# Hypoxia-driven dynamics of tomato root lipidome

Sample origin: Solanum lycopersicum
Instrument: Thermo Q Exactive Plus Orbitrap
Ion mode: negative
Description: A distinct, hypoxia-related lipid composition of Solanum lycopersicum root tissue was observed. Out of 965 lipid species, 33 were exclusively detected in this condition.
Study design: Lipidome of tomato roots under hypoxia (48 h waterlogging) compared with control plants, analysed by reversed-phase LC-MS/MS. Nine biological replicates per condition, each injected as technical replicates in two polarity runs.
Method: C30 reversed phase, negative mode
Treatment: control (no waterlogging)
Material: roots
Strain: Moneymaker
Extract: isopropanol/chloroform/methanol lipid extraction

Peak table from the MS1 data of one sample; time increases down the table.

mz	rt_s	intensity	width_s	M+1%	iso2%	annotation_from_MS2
118.923	1367	7.7e5	6	-	-
100.932	1368	4.7e6	29	-	-
113.925	1368	8.9e5	10	-	-
134.893	1368	7.3e5	22	-	-
778.618	1372	1.6e6	10	40	11
824.609	1372	1.2e6	10	62	23
710.631	1373	5.1e6	10	45	12	C43H84NO6-
339.233	1376	2.0e6	152	26	4
133.922	1376	7.2e5	8	-	-
369.219	1380	2.2e6	391	25	-	C22H29N2O3-
113.925	1381	9.2e5	14	-	-
258.901	1383	8.9e5	24	-	-
226.978	1383	6.7e5	24	4	-
118.923	1384	8.1e5	21	-	-
914.686	1391	2.1e6	11	54	18	PC 42:2, C50H96NO8P [M+HCOO]-
113.988	1396	7.6e5	123	-	-
100.932	1407	5.0e6	21	-	-
212.910	1407	2.6e6	19	-	-
258.901	1407	9.2e5	16	-	-
118.923	1407	8.7e5	14	-	-
133.922	1407	6.9e5	18	-	-
134.893	1407	6.9e5	11	-	-
113.925	1408	9.5e5	19	-	-
114.933	1408	6.9e5	21	-	-
857.652	1418	2.8e6	9	58	17
831.636	1422	1.0e6	9	51	17
826.634	1425	9.0e6	9	52	14
369.219	1432	2.2e6	29	26	-
339.233	1432	1.8e6	29	27	3
158.975	1433	1.8e7	27	3	3
144.922	1433	8.8e6	22	1	5
100.932	1433	4.3e6	24	-	-
159.975	1433	2.1e6	25	-	-
149.936	1433	1.1e6	148	-	-
133.922	1433	6.9e5	8	-	-
115.919	1435	1.6e7	24	0	8
116.927	1435	1.1e7	24	0	2
132.922	1435	5.5e6	24	0	3
116.920	1435	2.0e6	24	-	-
117.935	1435	1.3e6	24	-	-
156.980	1435	8.8e5	27	5	13
113.925	1435	8.3e5	13	-	-
724.647	1437	1.2e6	8	49	13	C44H86NO6-
134.893	1437	6.7e5	21	-	-
145.923	1438	9.9e5	22	-	-
258.901	1440	7.3e5	19	-	-
212.910	1443	2.3e6	21	-	-
118.923	1443	8.2e5	8	-	-
226.978	1445	8.7e5	19	6	-
871.667	1454	1.4e6	8	61	19
857.652	1457	1.8e6	8	56	17
845.652	1458	9.0e5	7	55	19
158.975	1465	1.3e7	25	-	-
159.975	1465	1.4e6	15	10	-
115.919	1467	1.1e7	15	0	-
840.649	1475	3.0e6	8	55	15	PE 43:2, C48H92NO8P [M-H]-
339.233	1476	2.1e6	25	26	3
115.919	1480	1.1e7	10	0	8
116.927	1480	7.6e6	24	0	3
144.922	1480	5.8e6	24	1	1
132.922	1480	3.7e6	24	-	-
100.932	1480	2.9e6	24	-	-
159.975	1480	1.4e6	10	-	-
116.920	1480	1.3e6	24	7	16
117.935	1480	9.3e5	24	-	-
859.667	1487	2.5e6	9	59	18
149.936	1493	1.1e6	170	-	-
100.932	1498	2.7e6	22	-	-
116.920	1498	1.2e6	22	9	18
226.978	1499	1.0e6	15	5	-
115.919	1501	1.0e7	22	0	8
116.927	1501	7.1e6	22	-	-
144.922	1501	5.2e6	21	2	9
132.922	1501	3.3e6	22	-	-
212.910	1501	1.8e6	15	-	-
117.935	1501	8.5e5	21	-	-
158.975	1503	1.0e7	65	-	-
159.975	1503	1.2e6	44	10	-
854.665	1513	3.2e6	7	53	16	PE 44:2, C49H94NO8P [M-H]-
873.683	1513	7.2e5	7	62	22
665.588	1518	1.9e6	8	45	12
212.910	1531	1.5e6	21	-	-
226.978	1532	1.1e6	21	-	-
134.893	1542	7.9e5	15	-	-
248.960	1554	1.5e6	6	5	-
641.588	1560	5.5e6	6	46	11
655.604	1578	1.6e6	6	43	12
248.960	1589	4.4e6	7	5	-
669.620	1609	8.1e5	7	46	13
248.960	1623	5.1e6	11	4	-
551.199	1623	7.4e5	11	31	-
222.878	1623	7.2e5	46	-	-
941.746	1628	1.1e6	7	64	22
969.777	1669	1.1e6	7	70	22
971.792	1690	8.1e5	6	63	23
248.960	1718	1.4e7	117	-	-
226.978	1735	3.6e6	621	-	-
271.016	1739	1.0e6	135	-	-
115.919	1744	3.6e6	18	-	-
197.963	1748	1.8e6	94	-	-
212.849	1774	9.1e5	136	-	-
209.849	1774	6.8e5	131	-	-
115.919	1795	2.7e6	47	-	-
370.222	1802	2.7e6	579	-	-
415.224	1829	8.7e5	475	-	-
197.807	1833	6.7e6	115	-	-
369.219	1834	1.1e7	579	-	-	C22H29N2O3-
195.810	1834	5.3e6	128	-	-
199.804	1836	3.2e6	115	-	-
340.237	1836	1.3e6	580	15	-
201.802	1837	6.8e5	113	-	-
115.919	1839	2.5e6	19	-	-
132.922	1845	8.6e5	34	-	-
339.233	1847	5.3e6	580	-	-
383.260	1847	1.2e6	582	-	-	C25H35O3-
299.919	1847	6.9e5	429	14	-
115.919	1857	2.5e6	15	-	-
115.919	1881	2.4e6	21	-	-
132.922	1892	8.0e5	15	-	-
132.922	1897	7.7e5	41	-	-
115.919	1944	2.1e6	15	-	-
132.922	1946	6.9e5	13	-	-
115.919	1962	2.1e6	15	-	-
113.988	1972	1.0e6	465	-	-
115.919	1973	1.9e6	36	-	-
115.919	2016	1.9e6	29	-	-
116.927	2042	1.7e6	19	-	-
113.988	2043	1.0e6	88	-	-
116.927	2067	1.6e6	31	-	-
115.919	2071	1.7e6	11	-	-
158.975	2072	1.7e6	68	-	-
115.919	2082	1.8e6	13	-	-
113.988	2084	1.0e6	11	-	-
116.927	2090	1.5e6	65	-	-
115.919	2115	1.7e6	44	-	-
113.988	2124	1.0e6	42	-	-
158.975	2136	1.6e6	63	-	-
115.919	2171	1.6e6	15	-	-
116.927	2178	1.5e6	39	-	-
113.988	2181	1.0e6	55	-	-
115.919	2192	1.6e6	45	-	-
437.206	2192	1.0e6	464	-	-
158.975	2205	1.5e6	16	-	-
158.975	2223	1.5e6	16	-	-
116.927	2223	1.4e6	19	-	-
158.975	2243	1.5e6	57	-	-
113.988	2243	1.1e6	115	-	-
115.919	2244	1.4e6	11	-	-
116.927	2246	1.4e6	24	-	-
112.984	2248	4.7e7	788	-	-
115.919	2257	1.5e6	19	-	-
115.919	2282	1.4e6	8	-	-
115.919	2293	1.4e6	15	-	-
551.199	2299	2.6e6	370	28	5
231.931	2299	1.4e6	11	-	-
112.981	2301	1.4e6	6	-	-
235.926	2301	8.2e5	452	-	-
236.930	2303	1.0e6	16	3	-
233.930	2303	7.0e5	18	-	-
234.929	2303	6.7e5	10	-	-
180.972	2304	2.5e6	6	-	-
316.948	2304	1.1e6	6	-	-
117.935	2304	8.3e5	5	-	-
128.958	2306	1.1e6	8	-	-
113.925	2308	1.3e6	6	-	-
133.922	2308	1.2e6	6	-	-
115.919	2309	3.2e7	114	1	3
144.922	2309	2.0e7	41	-	-
100.932	2309	8.1e6	142	-	-
117.935	2309	2.3e6	18	-	-
114.933	2309	1.4e6	10	-	-
160.917	2309	1.3e6	16	-	-
142.928	2309	1.1e6	151	-	-
274.896	2309	1.1e6	10	-	-
101.932	2309	1.0e6	37	6	-
228.906	2309	7.4e5	10	-	-
156.980	2309	7.4e5	32	-	-
242.906	2309	6.8e5	8	-	-
258.901	2311	5.0e6	27	-	-
200.858	2311	3.3e6	29	-	-
222.878	2311	1.9e6	21	2	-
216.879	2311	1.3e6	16	-	-
220.877	2311	1.3e6	22	-	-
219.878	2311	1.2e6	21	-	-
336.856	2311	1.0e6	13	12	40
259.901	2311	9.7e5	27	-	-
221.878	2311	7.8e5	24	-	-
190.888	2311	7.3e5	21	-	-
201.858	2311	7.1e5	25	-	-
334.855	2311	7.1e5	11	-	-
218.878	2311	6.9e5	18	-	-
118.923	2312	1.1e6	24	-	-
224.880	2312	7.6e5	19	-	-
146.922	2317	7.3e5	24	-	-
100.925	2320	6.8e5	13	-	-
113.925	2324	1.3e6	27	-	-
216.853	2325	1.1e6	38	-	-
118.923	2341	1.0e6	19	-	-
118.923	2362	9.9e5	22	-	-
134.894	2365	8.5e5	13	-	-
133.922	2374	7.9e5	20	-	-
144.922	2376	1.5e7	45	-	-
146.922	2378	7.7e5	85	-	-
113.925	2393	1.1e6	36	-	-
133.922	2393	7.9e5	24	-	-
118.923	2394	1.1e6	44	-	-
134.893	2404	1.2e6	8	-	-
144.922	2410	1.5e7	23	-	-
118.923	2414	1.1e6	16	-	-
144.922	2415	1.5e7	6	-	-
133.922	2424	8.1e5	28	-	-
144.922	2427	1.6e7	24	-	-
113.925	2427	1.1e6	25	-	-
134.893	2437	1.0e6	34	-	-
117.918	2446	7.0e5	121	-	-
115.919	2447	2.3e7	37	-	-
113.925	2447	1.3e6	14	-	-
144.922	2452	1.6e7	13	-	-
